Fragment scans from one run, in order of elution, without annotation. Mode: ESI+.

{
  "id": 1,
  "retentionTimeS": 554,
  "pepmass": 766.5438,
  "mz": [157.1220,175.1255,206.1365,235.1636,293.1996,337.1019,762.5059,763.0181,763.5060,763.8497,764.0154,764.1860,764.5263,764.8491],
  "h": [61,22,24,29,21,31,64,71,68,25,25,34,100,30]
}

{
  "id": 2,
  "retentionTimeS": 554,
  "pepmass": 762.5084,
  "mz": [87.0461,99.0797,101.0698,117.0915,157.1227,175.1285,184.0741,200.1203,233.1708,749.5254,760.0386,760.5482,760.5963,762.5142],
  "h": [35,37,20,20,21,36,26,23,24,15,39,29,17,100]
}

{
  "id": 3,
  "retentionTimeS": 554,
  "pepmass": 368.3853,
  "mz": [135.1163,162.9048,181.0121,187.1463,197.0030,231.0090,256.9048,277.0734,349.2880,351.2135,364.8355,365.1358,366.1356,368.3873],
  "h": [3,3,3,6,5,3,3,4,4,3,3,9,100,36]
}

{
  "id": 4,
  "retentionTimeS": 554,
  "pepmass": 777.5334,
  "mz": [87.0454,117.0928,157.1223,163.0946,235.1705,302.2032,325.1995,337.1023,447.2966,493.3856,775.0522,775.5425,775.6351,777.5394],
  "h": [9,16,7,6,5,5,5,8,6,5,15,6,6,100]
}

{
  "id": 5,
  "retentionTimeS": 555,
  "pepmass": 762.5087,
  "mz": [81.0318,99.0812,101.0728,115.0721,157.1214,184.0711,206.1401,233.1761,365.1302,445.2249,758.5129,760.0253,760.5349,762.5095],
  "h": [9,27,11,9,25,32,19,19,11,8,8,21,43,100]
}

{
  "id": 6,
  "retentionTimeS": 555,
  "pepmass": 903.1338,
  "mz": [87.0416,101.0737,115.0789,117.0922,157.1246,175.1361,337.1037,587.5568,899.2322,900.1440,900.6336,901.1606,901.6078,903.1219],
  "h": [8,6,8,6,7,18,11,12,8,16,13,8,32,100]
}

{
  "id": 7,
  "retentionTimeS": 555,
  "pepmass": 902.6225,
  "mz": [99.0790,117.0884,175.1335,233.1714,337.1041,365.1205,587.5545,898.9572,899.6345,900.1443,900.4764,900.6453,900.9981,902.6219],
  "h": [4,6,7,6,8,6,6,4,8,16,4,47,7,100]
}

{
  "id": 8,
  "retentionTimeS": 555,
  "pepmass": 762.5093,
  "mz": [81.0345,87.0434,99.0802,117.0959,157.1212,184.0749,337.1143,467.3104,481.2983,739.9999,760.0529,760.2936,760.5337,762.5096],
  "h": [13,17,14,13,43,15,16,13,13,28,29,14,57,100]
}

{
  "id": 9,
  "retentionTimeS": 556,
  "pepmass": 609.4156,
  "mz": [81.0308,117.0923,135.0998,139.0796,157.1045,233.1800,235.0110,247.8230,273.1363,305.8730,447.2835,487.3281,495.2514,609.4131],
  "h": [8,15,7,7,11,10,8,8,8,9,7,11,8,100]
}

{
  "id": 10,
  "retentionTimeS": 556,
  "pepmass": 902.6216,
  "mz": [117.0935,175.1348,233.1750,337.1017,587.5461,814.5424,899.1431,899.6005,899.6477,899.9430,900.0934,900.1524,900.6461,902.6209],
  "h": [5,5,4,4,4,3,5,4,7,5,4,25,22,100]
}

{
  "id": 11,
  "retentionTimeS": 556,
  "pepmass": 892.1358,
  "mz": [87.0419,101.0943,115.0747,117.0902,175.1324,215.1450,233.1727,244.1624,270.7067,273.1879,291.2186,337.1023,365.1333,661.4498],
  "h": [35,18,43,100,73,40,32,51,20,45,28,25,23,18]
}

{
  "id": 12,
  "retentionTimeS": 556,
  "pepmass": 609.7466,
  "mz": [175.1318,186.1241,233.1802,293.1983,331.2247,343.2021,347.1768,365.1410,473.2894,552.8948,602.4265,606.6641,607.7525,609.7492],
  "h": [14,11,12,7,8,8,9,7,7,7,7,9,8,100]
}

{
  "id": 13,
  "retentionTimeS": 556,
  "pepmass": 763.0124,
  "mz": [87.0453,99.0835,117.0881,157.1226,206.1407,233.1752,325.1136,739.5181,740.0035,760.0417,760.4043,760.5283,760.5828,763.0079],
  "h": [11,17,11,39,22,13,10,20,15,28,12,37,16,100]
}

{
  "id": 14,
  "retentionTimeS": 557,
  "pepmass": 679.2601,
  "mz": [117.0910,190.9006,337.1054,338.1058,365.0642,365.1359,366.1372,367.1402,631.4002,632.4022,676.4387,677.4124],
  "h": [4,3,44,18,2,100,13,4,2,3,5,12]
}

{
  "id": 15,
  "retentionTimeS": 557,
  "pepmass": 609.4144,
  "mz": [87.0440,99.0810,117.0914,175.1021,175.1300,194.1234,200.1132,214.1384,261.1119,344.0671,519.4915,577.1098,598.0480,609.4144],
  "h": [11,6,12,5,4,4,4,5,5,4,4,6,8,100]
}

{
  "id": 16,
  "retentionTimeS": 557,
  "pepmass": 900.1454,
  "mz": [101.1011,108.0952,117.0905,175.1335,233.1679,255.2008,338.0992,814.5330,815.0275,815.5813,816.0588,897.6155,898.1652,900.1465],
  "h": [28,27,53,47,34,39,26,33,46,27,29,41,49,100]
}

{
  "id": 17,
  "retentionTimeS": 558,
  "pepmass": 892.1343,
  "mz": [81.0309,87.0442,117.0909,157.1270,175.1341,186.1252,215.1440,233.1753,244.1649,273.1869,302.2083,313.2060,331.2245,487.3242],
  "h": [14,23,100,13,89,31,26,47,29,24,21,14,27,12]
}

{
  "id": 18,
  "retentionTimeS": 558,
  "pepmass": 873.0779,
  "mz": [87.0436,115.0800,203.1273,233.1715,337.0987,365.1331,612.2075,849.5791,850.0880,850.5746,870.0944,870.5939,871.1119,873.0745],
  "h": [12,7,5,5,13,9,6,15,7,5,31,15,16,100]
}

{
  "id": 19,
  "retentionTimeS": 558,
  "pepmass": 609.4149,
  "mz": [81.0323,101.0685,117.0882,133.0873,186.1268,215.1601,232.1151,248.1612,255.2348,283.2618,331.2445,355.0802,583.8958,609.4082],
  "h": [5,5,5,7,10,5,5,6,5,6,6,4,5,100]
}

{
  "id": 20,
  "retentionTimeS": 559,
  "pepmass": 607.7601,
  "mz": [81.0304,87.0423,88.0472,155.1978,186.1276,214.1335,215.1480,247.8280,319.9750,437.2441,448.2980,604.4138,604.6470,605.3860],
  "h": [61,71,44,58,40,40,100,42,49,72,51,71,44,75]
}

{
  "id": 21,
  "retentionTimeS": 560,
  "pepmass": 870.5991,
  "mz": [87.0451,233.1707,244.1637,325.2161,365.1316,765.4876,795.5314,821.5732,849.4995,849.5742,850.0817,850.5967,867.6234,870.5876],
  "h": [84,16,21,21,38,15,19,15,14,34,45,32,27,100]
}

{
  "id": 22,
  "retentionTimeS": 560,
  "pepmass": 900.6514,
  "mz": [81.0680,87.0462,117.0907,175.1313,233.1677,244.1674,337.0996,447.2817,465.3464,523.3917,679.4577,815.0410,899.1368,900.6584],
  "h": [11,24,23,13,14,12,14,13,16,11,14,12,27,100]
}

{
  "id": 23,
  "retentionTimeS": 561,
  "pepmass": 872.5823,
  "mz": [81.0322,87.0428,99.0782,115.0760,175.1301,233.1780,258.1613,365.1405,849.5740,850.0842,868.6324,870.1008,870.6022,872.5795],
  "h": [4,11,3,3,3,3,3,4,5,7,3,21,25,100]
}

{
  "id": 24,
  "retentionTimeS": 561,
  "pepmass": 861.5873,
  "mz": [87.0443,88.0468,99.0821,117.0926,145.0899,175.1246,200.1214,203.1275,229.1399,258.1651,261.1715,319.2096,777.5405,858.0892],
  "h": [100,11,11,12,14,12,16,29,20,32,15,11,10,12]
}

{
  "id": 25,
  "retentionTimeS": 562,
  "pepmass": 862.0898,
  "mz": [87.0428,101.0952,115.0731,117.0886,157.1250,175.1313,200.1234,203.1274,229.1421,233.1746,258.1659,287.1837,316.2151,531.3119],
  "h": [100,23,13,15,14,18,29,32,17,17,28,16,13,13]
}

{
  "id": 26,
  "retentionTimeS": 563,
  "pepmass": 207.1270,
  "mz": [83.0597,107.0611,124.0861,125.0683,148.0871,162.9847,165.0292,165.1134,166.0959,166.1174,178.0673,207.1240],
  "h": [4,4,15,6,45,2,3,100,20,7,2,77]
}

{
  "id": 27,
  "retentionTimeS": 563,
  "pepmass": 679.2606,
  "mz": [87.0450,337.1040,338.1089,365.1357,366.1393,367.1465,677.4062],
  "h": [2,52,10,100,24,2,14]
}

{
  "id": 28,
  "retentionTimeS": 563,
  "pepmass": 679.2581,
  "mz": [243.1011,337.1044,338.1098,339.1107,365.1371,366.1448,631.4077,675.9588,677.4105],
  "h": [2,40,12,4,100,14,2,3,25]
}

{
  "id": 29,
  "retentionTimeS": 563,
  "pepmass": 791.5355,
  "mz": [117.0945,157.1020,157.1218,158.9873,160.1143,190.9047,295.8582,338.1051,621.4238,710.4965,747.4822,789.0632,789.5566,791.5312],
  "h": [18,19,41,15,16,20,18,34,23,15,25,31,59,100]
}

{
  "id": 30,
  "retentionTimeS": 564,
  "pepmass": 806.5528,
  "mz": [87.0443,99.0811,157.1237,173.1182,180.1507,440.8181,759.5182,766.0853,802.8831,803.2292,803.5298,804.0948,804.5798,806.5537],
  "h": [21,14,13,17,12,12,16,12,13,16,14,17,17,100]
}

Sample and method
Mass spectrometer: maXis
Study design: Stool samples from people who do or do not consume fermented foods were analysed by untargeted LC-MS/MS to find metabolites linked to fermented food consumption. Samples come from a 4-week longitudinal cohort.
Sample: run type: pooled QC
Project: Danone fermentation study
MassIVE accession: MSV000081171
